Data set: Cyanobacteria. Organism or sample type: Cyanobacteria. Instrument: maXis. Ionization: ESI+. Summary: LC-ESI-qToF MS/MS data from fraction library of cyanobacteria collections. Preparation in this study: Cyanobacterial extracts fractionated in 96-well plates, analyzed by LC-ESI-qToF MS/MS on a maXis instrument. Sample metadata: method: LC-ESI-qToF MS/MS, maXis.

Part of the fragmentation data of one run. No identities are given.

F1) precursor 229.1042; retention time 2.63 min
strong (>30%): 229.105
medium (5-30%): 227.134 211.096 211.064 205.138 205.115 201.867 198.946 193.019 186.957 185.967 185.100 184.962 180.953 179.036 174.985 170.010 169.093 168.075 167.005 160.953 157.108 150.933 141.093 134.939 97.986 97.039 72.091

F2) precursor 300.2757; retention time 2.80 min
strong (>30%): 300.277
medium (5-30%): 298.136 282.101 278.152 257.248 251.053 244.235 241.071 239.236 236.184 232.061 225.111 210.152 195.094 193.020 181.088 165.057 140.145 139.074 115.023 67.903
weak (<5%): 240.069 221.129 209.155 179.074 175.109 171.127 131.099

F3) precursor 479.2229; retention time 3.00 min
strong (>30%): 479.226 477.207
medium (5-30%): 466.318 449.224 417.186 384.677 363.181 358.926 353.176 345.128 335.150 333.136 331.145 323.225 320.133 318.100 305.131 300.902 283.867 277.104 271.156 267.059 263.106 231.140 217.081 181.083 179.015 161.062

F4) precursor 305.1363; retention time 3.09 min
strong (>30%): 305.135 303.117
medium (5-30%): 303.157 273.077 267.092 265.033 261.110 247.881 231.097 225.106 207.054 203.060 200.070 195.098 192.072 184.083 183.042 181.085 176.053 175.048 150.945 145.191 143.091 141.069 140.142 115.042 107.048 58.002

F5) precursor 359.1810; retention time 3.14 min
strong (>30%): 359.181
medium (5-30%): 315.093 307.135 302.880 299.027 289.153 279.129 265.153 244.141 241.202 239.012 238.087 237.127 213.095 211.073 206.884 197.078 196.115 192.884 165.093 163.071 159.037 157.051 149.993 149.139 143.079 105.073 101.020

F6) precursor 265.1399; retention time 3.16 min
strong (>30%): 265.142 263.125
medium (5-30%): 263.156 253.069 246.973 245.116 240.121 230.103 229.120 226.072 224.063 223.097 221.113 207.101 206.099 205.062 192.115 191.028 185.100 179.100 171.121 169.088 165.095 163.079 161.096 149.134 129.079 61.969

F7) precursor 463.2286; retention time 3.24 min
strong (>30%): 463.228 461.215 417.191
medium (5-30%): 447.240 445.221 429.227 420.207 418.187 405.187 395.147 387.179 371.187 361.162 349.160 345.168 331.153 318.137 317.136 305.133 304.129 277.137 277.101 252.111 249.111 247.133 245.075 209.077 181.084

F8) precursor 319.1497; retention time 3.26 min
strong (>30%): 319.151 240.987 162.974
medium (5-30%): 317.216 317.172 317.134 299.106 279.235 279.122 279.099 277.105 275.999 261.143 259.100 243.132 224.984 207.102 202.074 194.087 193.082 180.982 178.055 173.069 155.057 145.035 125.114 117.081 107.048

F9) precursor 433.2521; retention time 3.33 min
strong (>30%): 433.255 431.239
medium (5-30%): 431.159 430.230 422.369 419.181 415.160 391.161 377.056 370.868 359.142 355.871 333.129 294.139 285.045 255.017 244.085 237.065 222.097 221.075 195.094 193.089 177.093 167.073 159.115 141.164 131.085 107.089

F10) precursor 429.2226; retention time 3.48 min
strong (>30%): 429.223
medium (5-30%): 427.210 426.222 397.258 389.194 366.038 353.973 347.231 339.160 334.416 333.227 311.197 302.139 297.861 297.181 261.075 257.074 251.173 248.130 226.925 207.030 195.141 183.088 161.840 131.101 104.989 92.029 81.904

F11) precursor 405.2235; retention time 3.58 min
strong (>30%): 405.225
medium (5-30%): 403.209 389.239 387.213 371.220 360.183 359.182 346.174 345.169 343.224 329.170 319.147 311.164 303.166 264.133 263.140 249.152 206.131 195.097 191.074 187.111 177.090 169.102 149.092 143.095 141.088 135.081 107.050

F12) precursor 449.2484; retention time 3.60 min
strong (>30%): 449.250 447.231
medium (5-30%): 446.221 431.241 403.203 401.194 375.180 371.181 345.159 343.155 321.102 307.154 301.137 263.119 249.110 247.133 238.107 233.114 227.030 223.093 194.094 169.018
weak (<5%): 414.228 400.185 373.170 363.182 308.902 289.136

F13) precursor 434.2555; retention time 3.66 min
strong (>30%): 434.259 432.206 431.235 416.240 391.219 387.223 385.194 333.172 289.126 175.117
medium (5-30%): 432.242 370.979 363.170 361.136 359.132 321.101 299.134 279.043 231.058 225.121 205.083 188.985 181.082 169.109 163.109 136.863 135.115 105.066

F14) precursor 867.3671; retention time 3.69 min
strong (>30%): 453.168
medium (5-30%): 675.906 456.176 455.173 454.173 438.204 437.197 429.221 425.136 365.126
weak (<5%): 756.282 701.267 523.599 489.197 457.240 453.299 446.246 431.218 425.258 388.897 314.931 310.142 309.925 270.907 229.081 214.088 202.822 191.075

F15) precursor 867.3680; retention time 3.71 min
strong (>30%): 453.167
medium (5-30%): 455.169 454.172 438.197 437.198
weak (<5%): 865.455 766.314 711.995 600.068 483.368 479.224 461.189 456.172 454.920 451.273 429.234 390.201 375.254 369.194 345.176 333.954 325.889 306.863 299.158 290.183 273.333 233.147 147.046

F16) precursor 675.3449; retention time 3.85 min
strong (>30%): 437.194
medium (5-30%): 439.196 438.198

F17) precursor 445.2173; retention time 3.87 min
strong (>30%): 445.220 399.178 299.128
medium (5-30%): 443.207 427.209 415.249 411.207 403.206 401.189 400.182 389.191 387.214 385.233 371.180 359.186 346.168 345.172 315.154 304.133 287.115 275.125 263.128 262.117 247.128 236.146 209.000 201.091 192.076

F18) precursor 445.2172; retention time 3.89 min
strong (>30%): 445.221 399.179
medium (5-30%): 431.246 427.214 411.215 401.189 400.181 399.227 385.196 385.150 381.090 369.164 346.168 345.164 329.176 305.133 303.150 301.136 299.124 277.137 261.107 249.101 248.135 247.127 233.025 219.100 203.105 181.093

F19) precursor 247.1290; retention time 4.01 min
strong (>30%): 247.128
medium (5-30%): 245.154 245.099 236.983 231.135 214.103 205.083 204.179 201.100 201.065 193.090 183.045 179.004 178.059 170.956 162.973 154.044 151.071 148.049 143.105 136.988 133.107 125.043 121.031 119.021 115.063 101.003 76.883

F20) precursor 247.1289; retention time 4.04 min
strong (>30%): 247.132
medium (5-30%): 229.065 212.086 205.087 202.104 201.036 194.158 194.086 192.081 192.031 191.015 189.075 184.967 179.042 178.052 177.063 171.040 166.967 164.079 162.971 159.002 155.004 147.045 145.059 132.104 121.065 117.004 101.004

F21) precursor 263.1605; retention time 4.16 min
strong (>30%): 263.163 261.145
medium (5-30%): 249.058 244.157 242.930 231.109 226.042 219.141 215.083 213.038 212.090 203.085 202.072 200.068 195.085 194.966 189.089 185.076 185.035 178.063 176.058 173.100 173.047 169.022 162.046 153.014 149.051 142.002

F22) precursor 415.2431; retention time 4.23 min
strong (>30%): 415.245 133.065
medium (5-30%): 413.230 413.066 368.957 356.881 351.895 351.379 345.917 329.192 293.191 281.134 278.109 274.120 269.272 253.072 239.065 232.145 227.144 223.110 215.147 205.082 198.012 179.180 175.014 169.995 147.135 133.110

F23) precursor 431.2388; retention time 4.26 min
strong (>30%): 431.241
medium (5-30%): 429.224 415.244 413.228 385.197 369.237 285.147 245.114 232.142
weak (<5%): 416.248 414.234 388.222 387.211 386.209 360.189 359.180 357.163 347.184 345.169 320.157 319.149 305.137 273.148 247.130 209.109 205.082 192.113 181.081

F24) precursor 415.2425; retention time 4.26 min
strong (>30%): 415.239
medium (5-30%): 413.266 413.228 382.023 381.207 372.364 366.774 355.120 352.387 345.898 321.731 315.061 281.138 276.968 272.883 263.137 263.095 247.167 177.087 157.073 135.078 133.972 133.067 133.013 117.062 115.059 112.991 76.086

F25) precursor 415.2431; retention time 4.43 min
strong (>30%): 415.244 413.231
medium (5-30%): 399.258 396.866 372.185 371.184 367.865 365.350 356.908 355.184 352.877 351.383 350.897 329.850 303.872 293.361 290.156 287.156 287.122 252.170 247.123 211.067 182.049 173.155 167.073 162.977 131.053 120.035

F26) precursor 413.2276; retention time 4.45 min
strong (>30%): 413.230
medium (5-30%): 411.265 411.212 388.301 387.160 371.177 336.155 335.130 332.204 323.182 322.910 315.176 291.038 269.190 261.104 223.128 221.098 212.095 201.085 185.106 179.954 179.074 176.106 161.137 161.062 159.082 155.084 151.075

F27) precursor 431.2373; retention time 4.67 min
strong (>30%): 431.241 429.225
medium (5-30%): 413.229 386.193 385.202 383.186 359.183 317.135 267.119 259.130 245.112
weak (<5%): 412.223 389.193 388.179 384.280 360.822 305.178 301.220 287.128 284.141 278.920 259.069 247.130 243.075 237.109 231.106 182.099 167.063

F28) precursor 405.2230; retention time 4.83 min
strong (>30%): 405.223 207.099
medium (5-30%): 403.245 403.208 371.215 359.180 327.159 301.178 300.173 261.147 249.108 247.132 246.117 245.113 211.099 208.105 199.070 195.097 187.123 134.064 133.071 91.065
weak (<5%): 273.140 231.176 223.167 179.079 105.068 105.034

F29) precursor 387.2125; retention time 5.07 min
strong (>30%): 387.215
medium (5-30%): 300.170
weak (<5%): 372.227 371.222 354.723 350.928 347.197 341.172 333.158 326.870 315.140 301.172 291.068 289.244 281.067 275.159 275.082 274.160 272.137 262.157 247.132 239.155 237.139 207.100 190.101 146.075 137.098 123.109

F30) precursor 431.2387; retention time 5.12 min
strong (>30%): 431.239 329.172
medium (5-30%): 429.221 415.245 413.235 385.207 356.191 355.187 330.173 328.200 327.196 305.140 287.121 286.191 285.180 247.130 243.098 233.109 232.147 231.137 191.103 187.070 165.052 147.042
weak (<5%): 358.175 343.153 287.196 246.114
